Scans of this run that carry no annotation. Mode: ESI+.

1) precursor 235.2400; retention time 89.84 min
**over 30%** 118.1226
**10 to 30%** 193.0203
**up to 10%** 217.1951 207.0807 179.1064 156.9991 105.0334

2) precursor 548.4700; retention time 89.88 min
**over 30%** 531.4984 530.5451 488.5533 475.5416
**10 to 30%** 529.4476 512.3898 505.4788 503.7665 491.5064 490.4501 487.8148 463.4275 417.1577
**up to 10%** 539.8497 486.3095 460.4052 445.0883 418.0725

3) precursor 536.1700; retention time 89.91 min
**over 30%** 476.8700 415.0362 299.0616 281.0509 149.0448
**10 to 30%** 503.1062 417.8569 359.0281 344.9758 167.0553
**up to 10%** 477.8716 451.8624 358.8439 341.0178 320.9194 239.0945 223.0634 221.0840

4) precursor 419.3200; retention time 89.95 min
**over 30%** 360.8387
**10 to 30%** 149.0232 117.0698
**up to 10%** 419.3161 378.8510 359.8336 335.8324 197.0797

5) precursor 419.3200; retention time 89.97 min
**over 30%** 419.3203 401.2579 275.0450 127.0950
**10 to 30%** 402.2375 377.2109 361.1274 359.2770 345.0299 297.2644 293.2696 221.2171 149.0575
**up to 10%** 391.3388 383.3810 375.1957 360.1259 141.1689

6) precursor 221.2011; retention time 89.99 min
**over 30%** 203.1318
**10 to 30%** 193.1472 179.1358 177.1019 175.2128 165.1088 163.0527 161.1351
**up to 10%** 204.0398 167.0028 148.0630 147.1687 124.1530 121.1374 117.0364 109.1328 99.1268

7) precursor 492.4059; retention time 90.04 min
**over 30%** 474.3956 447.3732 432.1590
**10 to 30%** 483.8615 475.3072 433.3790
**up to 10%** 457.4977 456.3967 450.3778 434.3121 418.7632 416.0775 408.2841 407.2533 405.2735 391.0901 373.4461 331.0079

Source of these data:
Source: Homo sapiens
MS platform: LTQ Orbitrap Velos
Run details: extract: MPLEx chloroform/methanol, lipid phase; treatment: icMERS-CoV infection; method: lipidomics, positive mode, LC-MS/MS, LTQ Orbitrap Velos; material: primary human airway epithelial cells; time: 12 h
Data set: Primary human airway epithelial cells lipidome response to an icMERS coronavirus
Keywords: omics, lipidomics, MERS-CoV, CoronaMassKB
